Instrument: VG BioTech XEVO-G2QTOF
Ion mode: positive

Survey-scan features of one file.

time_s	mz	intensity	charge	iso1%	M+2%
250	606.271	4.5e2	-	-	-
250	1242.250	3.0e2	-	-	-
250	470.215	2.0e2	-	-	-
251	633.117	5.1e2	1	34	-
251	503.250	2.6e2	-	-	-
251	617.153	1.3e2	-	-	-
252	85.030	2.6e2	-	-	-
254	175.145	1.9e2	-	-	-
254	591.288	1.5e2	-	-	-
255	177.055	4.8e2	-	-	-
255	168.066	2.5e2	-	-	-
255	590.279	2.0e2	-	-	-
255	330.123	1.6e2	-	-	-
255	611.144	1.4e2	-	-	-
255	609.302	3.2e2	-	-	-
256	423.287	2.8e2	-	-	-
256	621.376	2.6e2	-	-	-
256	327.241	1.9e2	-	-	-
257	373.218	3.8e2	-	-	-
257	695.295	2.7e2	-	-	-
257	696.293	2.1e2	-	-	-
257	505.264	5.6e2	-	-	-
257	355.120	5.5e2	1	36	-
257	211.168	4.8e2	-	-	-
257	139.074	3.9e2	-	-	-
257	167.070	2.8e2	-	-	-
257	151.113	2.7e2	-	-	-
257	128.950	1.9e2	-	-	-
257	175.149	1.4e2	-	-	-
258	197.118	4.8e2	-	-	-
258	373.225	4.6e2	-	-	-
258	169.978	3.1e2	-	-	-
258	327.229	2.7e2	-	-	-
258	372.205	2.3e2	-	-	-
258	858.377	2.3e2	-	-	-
258	181.122	1.7e2	-	-	-
258	457.266	1.6e2	-	-	-
258	191.146	1.9e2	-	-	-
258	465.104	1.6e2	-	-	-
259	841.346	2.9e2	-	-	-
259	590.286	2.4e2	-	-	-
259	606.287	2.4e2	-	-	-
259	695.281	2.0e2	-	-	-
259	308.091	1.7e2	-	-	-
259	406.205	1.5e2	-	-	-
259	1169.404	1.4e2	-	-	-
259	398.195	2.0e2	-	-	-
259	406.213	1.9e2	-	-	-
259	409.159	1.6e2	-	-	-
259	323.128	1.3e2	-	-	-
259	503.263	1.3e2	-	-	-
259	255.159	2.6e2	-	-	-
259	141.091	2.3e2	-	-	-
259	753.331	2.2e2	-	-	-
259	341.140	1.6e2	-	-	-
259	184.985	1.3e2	-	-	-
259	459.285	1.3e2	-	-	-
260	857.335	1.8e2	-	-	-
260	467.241	1.4e2	-	-	-
260	589.192	2.2e2	-	-	-
260	459.296	2.0e2	-	-	-
260	538.219	1.6e2	-	-	-
260	963.272	1.4e2	-	-	-
260	303.052	2.6e2	-	-	-
260	207.139	2.1e2	-	-	-
260	225.148	1.8e2	-	-	-
260	163.036	1.8e2	-	-	-
260	621.346	1.7e2	-	-	-
260	624.293	3.4e2	-	-	-
260	611.166	3.1e2	-	-	-
260	485.258	2.3e2	-	-	-
260	102.014	1.9e2	-	-	-
260	401.160	1.7e2	-	-	-
260	949.252	1.7e2	-	-	-
260	565.212	1.7e2	-	-	-
261	590.272	2.6e2	-	-	-
261	123.079	1.3e2	-	-	-
261	254.158	5.0e2	-	-	-
261	405.124	3.4e2	-	-	-
261	427.168	2.8e2	-	-	-
261	551.223	1.8e2	-	-	-
261	473.283	1.6e2	-	-	-
261	153.127	1.4e2	-	-	-
261	130.966	3.5e2	-	-	-
261	469.264	3.3e2	-	-	-
261	604.348	2.2e2	-	-	-
261	621.357	1.8e2	-	-	-
261	441.265	1.3e2	-	-	-
263	487.270	2.7e2	-	-	-
263	151.075	2.6e2	-	-	-
263	601.228	2.2e2	-	-	-
263	423.288	2.1e2	-	-	-
263	549.221	1.9e2	-	-	-
263	450.105	1.7e2	-	-	-
263	441.299	3.7e2	-	-	-
263	416.271	2.3e2	-	-	-
263	187.097	2.3e2	-	-	-
263	141.094	2.3e2	-	-	-
263	237.151	2.1e2	-	-	-
263	987.500	2.1e2	-	-	-
